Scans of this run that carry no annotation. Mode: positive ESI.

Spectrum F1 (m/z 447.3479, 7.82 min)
82.909:50 195.066:130 237.112:96 384.903:58 386.153:56 447.348:999

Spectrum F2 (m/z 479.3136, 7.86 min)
58.957:67 80.948:116 268.228:71 341.732:71 349.960:75 377.986:74 479.314:999

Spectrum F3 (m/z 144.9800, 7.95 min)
62.930:172 103.956:103 121.966:999 144.982:51

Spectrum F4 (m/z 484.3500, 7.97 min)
64.978:69 110.883:40 182.874:41 319.838:48 321.277:591 322.279:47 484.351:999

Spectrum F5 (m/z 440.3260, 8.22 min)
81.070:17 90.977:40 101.062:15 123.838:16 158.034:162 305.280:33 328.988:17 440.327:999

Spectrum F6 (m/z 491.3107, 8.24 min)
90.977:111 112.975:27 140.185:24 218.918:32 219.822:27 273.835:30 284.337:24 341.244:394 342.246:29 348.963:26 373.699:31 432.824:30 491.312:999

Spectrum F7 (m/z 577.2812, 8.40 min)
59.050:112 68.891:66 271.288:71 305.088:75 353.828:76 487.779:82 517.107:80 553.687:77 577.282:999

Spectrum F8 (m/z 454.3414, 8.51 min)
72.066:12 138.864:12 172.050:131 213.089:15 219.184:17 224.960:13 305.280:93 337.240:13 413.270:14 454.342:999

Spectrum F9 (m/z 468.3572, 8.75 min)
115.015:18 136.077:16 166.003:17 184.890:33 186.065:136 305.282:86 468.358:999

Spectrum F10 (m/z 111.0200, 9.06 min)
69.045:46 70.029:29 70.066:175 77.999:50 83.061:46 87.004:999 88.004:682 89.002:131 93.045:33 96.010:74 97.010:362

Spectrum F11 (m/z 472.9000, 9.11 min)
53.029:22 60.027:22 64.978:999 68.913:25 90.977:111 184.890:43 200.952:685 273.008:36 463.815:37

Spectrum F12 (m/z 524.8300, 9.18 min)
80.895:49 81.030:53 184.889:999 252.877:645 320.864:263

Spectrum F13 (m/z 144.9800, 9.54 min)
62.930:188 103.956:105 121.966:999 144.982:56

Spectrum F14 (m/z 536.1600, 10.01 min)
73.047:106 91.057:215 149.045:160 167.056:399 195.971:86 223.064:57 239.095:87 263.958:55 281.051:125 299.062:999 300.062:112 344.977:133 359.029:85 415.036:98

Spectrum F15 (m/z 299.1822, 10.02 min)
56.922:62 70.080:63 73.005:66 76.884:56 90.977:91 162.997:100 253.177:128 299.183:999

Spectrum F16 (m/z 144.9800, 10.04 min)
62.930:182 103.956:101 121.966:999 144.982:55

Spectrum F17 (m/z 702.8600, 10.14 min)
57.034:41 59.050:193 61.962:37 62.972:48 90.977:563 91.058:52 106.131:39 158.964:618 173.152:53 226.952:999 279.028:48 330.204:44 362.926:62 500.531:42

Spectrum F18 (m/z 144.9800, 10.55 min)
62.930:188 103.956:116 121.966:999 144.982:57

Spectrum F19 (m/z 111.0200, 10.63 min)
69.045:999 88.005:906 97.010:946

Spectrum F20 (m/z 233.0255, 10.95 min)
63.987:62 81.053:71 87.977:643 104.008:999 105.003:77 147.014:324 191.031:77

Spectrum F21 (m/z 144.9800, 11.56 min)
62.930:181 103.956:116 121.966:999 144.982:54

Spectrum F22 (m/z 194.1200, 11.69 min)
58.066:92 64.062:39 135.044:554 140.942:44 169.192:41 194.117:999

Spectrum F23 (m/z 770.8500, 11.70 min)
59.050:60 90.977:515 138.875:37 158.964:467 163.156:38 171.110:33 203.050:34 226.952:999 245.226:35 362.926:73 385.249:42 573.726:46

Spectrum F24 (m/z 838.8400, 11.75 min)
90.977:408 158.964:545 226.952:999 294.938:23 362.926:131 430.915:31 787.405:20

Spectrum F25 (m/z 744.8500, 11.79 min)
64.978:574 90.977:57 158.965:53 200.952:999 226.952:45 336.927:242 404.914:59

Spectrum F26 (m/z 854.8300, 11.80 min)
64.978:391 90.977:194 106.966:48 158.964:73 174.953:999 200.952:512 226.951:66 242.942:129 306.318:40 310.928:317 378.917:187 510.376:38 604.782:44 840.203:42

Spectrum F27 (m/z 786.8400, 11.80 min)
64.978:358 85.869:42 90.977:62 92.073:43 134.061:45 158.964:77 174.953:999 200.952:409 242.941:210 268.262:47 310.928:335 378.916:252 446.897:66 708.214:50

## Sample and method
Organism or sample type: Rattus norvegicus
Mass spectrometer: Q Exactive
Study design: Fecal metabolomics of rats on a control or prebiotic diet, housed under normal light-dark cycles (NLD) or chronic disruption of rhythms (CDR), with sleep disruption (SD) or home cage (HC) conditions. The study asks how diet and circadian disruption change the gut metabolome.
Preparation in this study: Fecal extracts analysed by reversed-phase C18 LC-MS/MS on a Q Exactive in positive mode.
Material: feces
Treatment: control diet
Data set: ONR Primary - Rat - fecal
Accession: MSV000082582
